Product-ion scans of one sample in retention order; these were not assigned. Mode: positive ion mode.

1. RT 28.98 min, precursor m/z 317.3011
<mz>75.0940 93.0341 107.0769 139.1044 149.0564 163.1266 231.1729 233.1410 257.0822 271.1225 281.1770 299.2344 300.1482</mz>
<abundance>20 79 9 2 2 2 2 4 3 3 3 100 3</abundance>

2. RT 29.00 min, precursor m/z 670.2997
<mz>184.0912 414.4650 482.4039 558.2567 585.2790 612.3058 613.2996 614.3656 626.1631 634.6868 635.5225 652.6425 653.3273</mz>
<abundance>3 2 3 4 3 4 4 33 4 4 3 17 100</abundance>

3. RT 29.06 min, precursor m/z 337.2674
<mz>149.1222 151.1906 162.1014 171.1368 179.2187 183.0924 195.1935 204.0018 207.2060 209.1381 217.2423 229.2281 237.2254 238.1805 239.1609 249.0894 259.2759 261.3003 263.2097 277.0363 279.1335 281.3199 292.1063 295.3315 301.2974 305.2941 319.3343 320.0606</mz>
<abundance>6 6 5 14 10 6 9 6 12 9 4 5 7 7 7 6 5 7 15 26 6 5 10 24 20 8 100 8</abundance>

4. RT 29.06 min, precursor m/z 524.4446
<mz>91.0529 97.0997 104.1054 105.0682 108.0432 111.1153 117.0684 117.0895 133.0840 177.1094 184.0703 195.1201 208.9805 219.1711 224.9754 239.0431 239.1447 250.9904 269.0005 278.9840 281.0007 282.0034 283.1701 299.0099 346.1709 450.2254 463.2530 469.1109</mz>
<abundance>3 7 18 3 5 5 4 4 100 22 33 3 23 11 24 7 4 23 5 4 13 3 14 3 4 4 3 26</abundance>

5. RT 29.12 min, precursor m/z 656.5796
<mz>91.9218 117.0683 118.0712 131.9114 133.0847 133.9809 157.0824 193.0976 193.9888 207.9699 223.1080 231.1122 237.1249 299.2168 345.1412 411.0570 430.8635 526.2554 538.2512 543.1474 544.1481 577.9712 599.2142 600.2126</mz>
<abundance>4 20 7 4 5 7 4 9 4 4 20 4 5 6 4 6 4 4 4 11 27 5 18 100</abundance>

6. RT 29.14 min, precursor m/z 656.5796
<mz>217.1463 223.2542 295.9409 331.0594 364.3466 369.2833 370.2655 371.2113 372.0878 387.2136 432.2433 468.5233 469.4350 534.3632 536.2508 544.0978 571.0699 583.4839 596.3448 598.3007 599.2567 600.2355 601.2248 612.1206 638.3926 639.4309 647.4793 648.1102</mz>
<abundance>3 4 3 4 4 6 6 11 6 3 7 4 3 9 9 7 7 4 5 4 25 100 7 7 17 41 6 6</abundance>

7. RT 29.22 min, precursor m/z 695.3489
<mz>184.1342 285.0569 369.7245 379.2718 395.3132 422.3463 455.3392 489.1765 501.2781 509.7629 537.3691 548.5147 555.3574 563.4020 591.5826 597.5527 610.2831 612.2349 619.3199 632.4617 635.3410 637.4655 639.3953 651.3062 659.4230 677.3472 680.5189 686.3994</mz>
<abundance>19 19 17 65 15 20 15 29 37 21 20 16 24 34 20 18 59 18 15 35 44 76 26 52 41 100 19 23</abundance>

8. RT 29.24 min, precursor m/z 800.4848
<mz>184.0610 201.0074 350.2308 407.0207 437.4444 453.2782 486.2927 490.4364 514.7025 571.6491 580.3646 593.6965 615.6978 668.7537 714.0149 715.6216 717.8885 737.7722 740.5052 741.5748 756.7424 757.4586 758.4216 771.3103 773.5419 782.5078 783.5405 791.6094</mz>
<abundance>83 11 27 14 14 13 17 13 14 15 12 58 11 19 35 12 14 16 37 44 14 20 24 16 10 100 44 11</abundance>

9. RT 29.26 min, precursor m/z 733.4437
<mz>183.9846 185.0566 417.2113 418.3274 545.5244 547.2802 648.4338 651.4015 660.1631 670.2140 673.4315 675.4974 677.4753 697.0981 698.5051 715.3535 716.4548 724.3589 725.0044</mz>
<abundance>34 4 4 3 3 3 2 3 3 3 3 5 4 3 33 16 100 4 3</abundance>

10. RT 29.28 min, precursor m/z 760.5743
<mz>184.0187 219.1407 281.0204 282.0204 283.0779 468.3469 469.2877 496.4348 503.2122 504.3835 505.1641 524.2957 525.3795 554.3816 570.2821 575.6385 606.7321 630.0609 631.3461 687.5322 697.4526 700.5060 702.5458 703.4022 717.0100 725.0089 742.3870 743.4972</mz>
<abundance>100 2 3 3 3 3 3 3 3 3 4 5 11 6 3 9 3 3 13 3 5 2 3 3 3 3 10 13</abundance>

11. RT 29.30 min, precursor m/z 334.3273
<mz>93.0682 95.0843 97.1004 109.0997 119.0843 121.0996 123.1151 128.1050 135.1148 137.1305 142.1215 145.0989 149.1300 151.1455 161.1308 163.1460 170.1514 184.0700 184.1670 187.1453 191.1766 196.1682 198.1814 238.2125 261.2161 289.2837 299.2696 317.2794</mz>
<abundance>3 22 3 16 3 6 17 5 9 13 4 4 6 4 3 5 5 3 4 3 4 3 3 4 3 3 17 100</abundance>

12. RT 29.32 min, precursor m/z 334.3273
<mz>109.1199 151.1499 163.1378 165.1856 182.1515 187.0974 191.0969 193.2291 196.1171 198.2105 210.2278 224.1644 233.1874 235.0972 240.1721 250.1506 252.1909 254.2596 256.0518 264.1999 274.2340 278.3133 288.3040 292.1514 298.2322 299.2727 316.2105 317.2155</mz>
<abundance>2 2 3 5 3 2 3 4 3 4 2 9 4 3 4 12 6 4 2 6 3 13 2 6 3 24 17 100</abundance>

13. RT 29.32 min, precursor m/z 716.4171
<mz>133.0844 135.0787 149.0942 151.0731 165.0882 184.0704 191.1401 192.1438 207.1348 219.1703 511.0781 575.4985</mz>
<abundance>4 7 4 21 3 100 60 3 25 4 3 2</abundance>

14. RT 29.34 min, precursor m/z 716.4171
<mz>151.0701 179.0685 184.0403 191.1401 207.0582 285.1348 410.1756 466.2727 503.3292 508.3069 509.2459 510.2923 547.0031 548.1661 575.6367 596.3228 602.8834 604.3181 640.3963 656.5831 659.5031 660.4076 672.3245 681.4738 697.7988 698.6510 699.5262 716.4197</mz>
<abundance>3 3 6 14 54 9 100 4 5 11 3 3 6 64 5 3 3 20 4 7 6 49 4 5 4 12 30 26</abundance>

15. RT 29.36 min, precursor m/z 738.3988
<mz>184.0708 191.1402 213.1219 530.2549 532.2704 548.2650 738.3991</mz>
<abundance>1 2 13 1 1 22 100</abundance>

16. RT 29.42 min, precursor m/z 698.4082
<mz>191.0507 452.2428 508.2709 586.4088 600.5937 642.3337 680.3270 681.4520</mz>
<abundance>4 17 34 9 4 100 3 4</abundance>

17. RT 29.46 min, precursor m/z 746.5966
<mz>183.9954 463.1542 547.3768 605.6219 686.4948 687.6047 690.4391 703.4514 728.6665 729.5287</mz>
<abundance>100 2 4 14 3 2 2 4 10 6</abundance>

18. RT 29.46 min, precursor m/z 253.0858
<mz>95.0842 98.9821 108.9250 109.0998 116.9663 123.0785 123.1145 126.9352 132.9609 135.1150 137.1306 138.9910 147.1142 150.9534 150.9718 168.9814 192.9993 195.0329 196.1656 207.2088 211.0273 211.9099 217.1906 229.9200 235.1252 235.1636 235.2005 239.9153</mz>
<abundance>7 4 45 10 32 4 6 9 17 4 3 6 3 11 4 100 16 47 5 3 12 4 4 78 5 5 7 20</abundance>

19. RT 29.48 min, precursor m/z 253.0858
<mz>97.1155 111.0870 123.1208 125.1005 137.1691 139.0701 149.1875 151.0047 157.0206 165.1141 168.9416 175.0432 177.1372 193.0227 195.0019 197.1215 207.2407 211.0274 212.0001 217.1768 225.0911 235.1130 236.1313</mz>
<abundance>2 3 3 3 4 4 2 4 3 2 4 6 4 42 100 7 10 51 4 13 4 74 3</abundance>

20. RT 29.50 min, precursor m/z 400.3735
<mz>299.1633 300.1230 311.2341 354.2689 382.2579 383.2629</mz>
<abundance>2 5 100 11 10 3</abundance>

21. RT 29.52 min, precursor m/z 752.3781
<mz>102.1263 135.0785 149.0941 184.0704 191.1399 213.1215 506.1815 530.2568 532.1963 562.2429 563.2468 664.3254 680.2851 696.3182 720.3882 722.3299 752.3749</mz>
<abundance>12 5 3 9 12 28 11 3 46 57 11 3 2 2 4 100 22</abundance>

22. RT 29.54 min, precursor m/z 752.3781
<mz>364.2538 392.3206 546.3682 562.2501 563.2657 611.6340 651.4011 652.5042 653.6545 667.4761 689.3136 692.3398 693.4886 695.4493 696.4482 709.5623 720.4897 722.3452 723.0955 724.5372 725.3586 733.7439 734.5474 735.4368 737.3966</mz>
<abundance>3 11 2 33 2 3 4 5 5 3 2 2 7 4 19 4 22 100 3 4 2 4 9 10 38</abundance>

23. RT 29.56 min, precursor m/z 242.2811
<mz>97.0968 98.0786 142.1591 144.0980 149.1687 154.0738 165.1734 180.1916 182.1620 183.1486 195.1688 196.1736 197.2088 198.9030 200.0826 200.9340 207.1874 214.2595 224.2000 225.2811</mz>
<abundance>8 6 21 3 5 4 4 7 13 8 6 9 12 2 13 4 10 3 64 100</abundance>

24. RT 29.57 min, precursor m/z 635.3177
<mz>159.0779 163.1093 189.0284 193.0385 213.1605 215.1397 219.1710 223.0484 241.1913 243.1707 271.2016 279.1104 297.1203 305.0298 335.1723 353.1824 361.0911 411.0693 417.1532 467.1310 523.1929 579.2546 635.3149</mz>
<abundance>5 36 2 3 4 16 73 11 13 4 30 27 5 2 18 3 23 4 6 51 100 57 17</abundance>

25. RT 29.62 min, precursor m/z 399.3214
<mz>129.0725 191.0833 193.0926 199.0949 205.1640 207.1562 219.1646 233.1738 241.2496 245.1858 247.2203 255.1422 259.1567 273.1821 281.1320 287.1685 299.1087 301.1508 315.1493 321.1159 329.2727 339.2309 343.3194 353.3145 355.2671 363.3290 371.4496 381.2858</mz>
<abundance>4 4 12 11 10 4 12 5 3 9 6 28 4 14 4 13 97 7 6 5 5 6 8 100 10 6 4 89</abundance>

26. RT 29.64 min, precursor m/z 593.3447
<mz>195.2089 270.2635 365.3391 371.2383 392.3734 399.2549 461.3425 463.5293 465.6821 468.8966 496.3623 508.1897 511.3391 517.6252 530.3035 531.1127 533.2333 534.0135 535.3061 547.7003 549.4244 562.0308 571.2200 575.2856 576.1880 577.3856 584.8591 586.6359</mz>
<abundance>10 10 10 16 13 13 14 12 23 16 10 20 14 11 23 14 38 23 60 14 18 14 16 100 63 41 52 14</abundance>

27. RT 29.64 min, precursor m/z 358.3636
<mz>115.0373 267.9639 269.9621 300.8401 317.8555 318.8516 328.8469 358.3629</mz>
<abundance>1 2 4 1 1 14 3 100</abundance>

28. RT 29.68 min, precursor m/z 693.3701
<mz>184.0475 185.0406 257.1674 269.7467 283.2504 405.2933 415.0496 437.2251 453.2482 505.4242 516.5802 519.2883 533.5827 538.7475 588.5592 608.3118 621.4970 632.7623 633.4438 634.4708 635.3188 649.3849 657.4623 671.4946 674.9411 675.6639 676.4782 684.0491</mz>
<abundance>100 14 9 7 12 7 12 18 9 12 6 9 9 6 8 17 9 15 40 12 11 11 13 7 26 15 19 11</abundance>

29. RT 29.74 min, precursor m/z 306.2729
<mz>124.0925 139.0922 150.1375 162.0999 179.2088 181.1588 229.2538 231.9594 239.0471 246.9415 248.2899 260.2171 264.9898 270.1913 274.1834 277.0215 279.0655 289.1084 296.9009</mz>
<abundance>21 18 24 15 20 29 17 19 17 100 19 75 41 33 18 18 58 22 94</abundance>

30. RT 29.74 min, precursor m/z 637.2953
<mz>337.0186 393.0808 469.1050 525.1708 581.2339 637.2949</mz>
<abundance>7 16 4 41 100 23</abundance>

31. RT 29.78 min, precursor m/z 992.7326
<mz>97.0997 106.8908 110.0190 111.1150 113.0585 114.1418 117.0893 131.0685 133.0840 153.8114 155.9674 177.1101 189.9342 252.9430 260.8589 262.7042 380.3230 496.2706 536.9821 696.3140 766.0998</mz>
<abundance>12 4 4 5 4 4 21 7 100 3 4 14 5 4 4 4 4 4 4 4 5</abundance>

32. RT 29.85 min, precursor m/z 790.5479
<mz>184.0538 473.4292 501.4385 527.1989 530.2750 591.3816 605.5103 617.3592 703.6888 705.2711 731.5380 747.7117 755.7633 772.6349 773.6400</mz>
<abundance>9 4 3 2 3 5 100 3 3 4 14 2 3 41 14</abundance>

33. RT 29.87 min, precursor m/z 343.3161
<mz>85.0529 97.1259 101.0521 111.1225 113.0808 125.1237 139.1508 151.1658 160.8915 181.1818 199.1279 223.1889 231.0990 240.2765 243.0576 251.3048 255.2489 259.1859 269.3277 283.2133 285.0819 287.1803 301.1435 307.1909 315.6629 325.2321 326.3135 334.7062</mz>
<abundance>12 38 12 42 20 56 65 8 8 22 11 7 74 18 14 87 8 10 66 9 10 13 8 9 10 100 24 11</abundance>

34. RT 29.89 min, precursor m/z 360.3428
<mz>193.0106 240.2902 268.2491 274.9853 300.3436 301.0113 302.0976 315.1754 317.2359 324.3889 325.2144 342.3185 343.3023</mz>
<abundance>3 14 4 4 8 8 4 5 2 3 5 30 100</abundance>

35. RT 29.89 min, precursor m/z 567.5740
<mz>106.8694 117.0677 128.9519 213.1450 284.2904 294.7542 311.2896 315.7176 331.7354 382.1520 419.3262 429.3153 469.7742 485.4195 493.9394</mz>
<abundance>3 6 8 61 100 3 70 3 3 3 3 4 3 3 3</abundance>

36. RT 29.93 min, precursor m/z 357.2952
<mz>109.1006 115.0373 133.0460 227.9215 237.9180 267.9636 268.9650 276.8112 279.9518 286.8037 287.0024 296.2881 298.8418 316.8534 317.8544 326.8488 339.2656</mz>
<abundance>2 40 2 20 5 31 2 4 2 2 5 3 5 100 5 17 3</abundance>

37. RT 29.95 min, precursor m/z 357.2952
<mz>113.1048 115.0042 132.8268 167.0944 209.0593 212.9913 227.0683 237.1971 245.0575 247.1470 259.2021 265.2759 278.1892 279.2228 285.0919 291.2654 297.8881 311.1324 325.2028 339.1608 340.1753</mz>
<abundance>14 45 34 3 3 4 21 3 100 5 5 8 3 3 3 3 3 2 2 39 11</abundance>

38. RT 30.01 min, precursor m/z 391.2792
<mz>114.1442 149.0317 149.9516 167.0512 168.0517 196.0929 205.0941 252.0402 260.1855 261.0654 262.1449 278.1812 279.1191 280.1280 287.2418 306.8634 326.2909 332.3154 334.2612 336.2101 348.0981 356.1432 357.1862 374.3418 375.2950 386.6847</mz>
<abundance>14 78 39 15 10 3 2 3 5 13 28 2 45 100 2 2 3 5 6 4 2 3 2 12 10 3</abundance>

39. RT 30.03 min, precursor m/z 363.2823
<mz>99.1307 148.9739 195.0958 247.0343 265.1490 289.3338 303.0678 305.0795 307.2210 335.2823 345.3342 346.2413</mz>
<abundance>26 14 4 100 12 2 4 3 8 3 25 5</abundance>

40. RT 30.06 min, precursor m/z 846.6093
<mz>184.0022 503.1148 562.2974 564.4059 587.4316 590.2007 605.6992 639.4952 652.5008 661.6493 692.4708 700.5927 705.6553 716.6101 724.3712 736.7048 759.7350 761.2395 772.6318 786.2960 787.3138 811.5710 828.6526 829.5265</mz>
<abundance>5 3 4 6 3 3 3 3 2 100 3 5 3 4 2 2 18 4 2 8 5 4 16 8</abundance>

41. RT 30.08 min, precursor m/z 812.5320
<mz>184.0638 199.1370 207.9644 208.9021 227.1588 243.1722 341.3897 454.3268 605.6649 626.6597 627.5858 642.3539 645.6482 693.1240 714.6154 725.6382 727.4419 749.0569 752.7444 753.6119 766.4364 775.6885 776.4301 782.2523 790.0520 794.6016 795.6696 803.5527</mz>
<abundance>4 19 90 5 22 3 4 5 100 4 67 4 9 4 50 87 4 3 6 16 4 5 5 5 5 14 12 4</abundance>

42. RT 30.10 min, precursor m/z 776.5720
<mz>184.1546 273.9319 354.3674 365.2987 447.9544 472.4302 474.3661 485.2921 512.7142 520.5306 569.2948 591.5645 652.5887 658.6705 676.3844 691.2930 703.5083 718.5691 719.6560 731.4606 733.6107 744.5785 745.7318 752.0151 757.3081 758.7117 759.4572 767.3455</mz>
<abundance>49 12 7 7 7 7 7 15 7 6 7 100 7 7 6 7 10 6 7 7 8 19 10 8 7 63 25 22</abundance>

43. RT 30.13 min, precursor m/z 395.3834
<mz>95.0844 97.1000 107.0840 109.0998 111.1154 121.0993 123.1152 125.1307 127.1100 135.1149 137.1306 139.1463 141.1247 149.1303 151.1460 163.1456 165.1615 167.1404 177.1610 179.1765 191.1765 193.1922 205.1917 207.2077 219.2076 233.2230 235.2384 395.3799</mz>
<abundance>44 54 4 100 63 6 74 23 16 11 52 5 3 23 62 7 23 4 8 10 26 12 4 4 3 8 4 8</abundance>

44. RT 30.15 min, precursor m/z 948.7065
<mz>97.0999 100.0166 111.1150 115.0741 117.0894 125.1300 131.0683 133.0840 175.0934 177.1094 435.1196 588.9161</mz>
<abundance>11 2 5 2 19 2 7 100 3 25 2 2</abundance>

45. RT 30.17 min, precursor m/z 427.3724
<mz>95.0771 101.0583 111.0425 129.0527 134.0530 147.0632 185.1132 192.2349 263.2197 269.2053 363.2840 375.9457 409.3103</mz>
<abundance>2 55 100 66 2 4 3 2 2 5 7 2 3</abundance>

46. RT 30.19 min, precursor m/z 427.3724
<mz>110.9593 128.9644 269.1747 287.1863 367.0858 409.2618 410.2357</mz>
<abundance>3 14 100 23 3 7 3</abundance>

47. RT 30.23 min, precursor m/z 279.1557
<mz>97.1138 131.1601 135.1250 141.1737 144.0171 149.0528 151.0232 153.1286 166.1624 167.1418 179.0022 181.2073 185.1743 193.2265 205.0498 215.1702 219.2777 221.2672 233.1986 243.1372 251.2849 261.2570 262.1273</mz>
<abundance>2 3 2 6 4 20 2 2 3 17 4 2 4 3 100 2 6 6 6 9 7 58 6</abundance>

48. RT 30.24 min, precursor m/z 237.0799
<mz>116.9664 134.9767 152.9870 195.0332 237.0798</mz>
<abundance>77 10 3 100 8</abundance>

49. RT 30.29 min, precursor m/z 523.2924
<mz>116.9812 193.0335 221.0202 297.1494 309.1292 325.1676 401.2022 445.2309 505.2857</mz>
<abundance>12 9 9 2 8 42 100 2 8</abundance>

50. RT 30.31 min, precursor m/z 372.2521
<mz>95.0479 99.9594 101.0585 106.0849 106.8884 111.0431 116.1052 116.9664 117.9698 129.0527 133.0835 195.0330 196.0362 197.2306 225.0172 228.8991 245.9551 268.2961 268.9460 269.9483 283.2591 300.2824 311.9947 313.9461 326.2830 330.0066 355.2625 363.9554</mz>
<abundance>14 3 6 11 3 6 7 21 10 8 5 74 71 3 3 4 7 15 5 4 100 4 5 3 9 5 6 4</abundance>

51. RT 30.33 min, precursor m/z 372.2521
<mz>129.1736 130.0883 146.9781 148.0407 197.1485 240.9506 242.1717 252.3005 254.3003 259.1675 260.1401 283.2515 288.1768 291.2278 311.2879 312.0955 313.2447 314.0567 327.0680 328.1357 328.9879 330.0791 337.2211 344.3503 354.2472 355.2213 356.0773 363.7818</mz>
<abundance>14 6 17 4 16 14 23 6 8 47 73 49 4 14 6 6 7 11 5 4 14 27 9 5 55 100 65 13</abundance>

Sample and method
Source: Homo sapiens
Instrument: LTQ Orbitrap Velos
Material: cultured lung cells, lipid extract
Extract: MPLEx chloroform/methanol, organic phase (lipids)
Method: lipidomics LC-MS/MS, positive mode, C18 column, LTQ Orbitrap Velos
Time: 48 h
Treatment: pandemic H1N1 influenza virus (Cal04)
Strain: Calu-3
Project: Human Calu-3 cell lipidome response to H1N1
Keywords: omics, lipidomics, H7N9
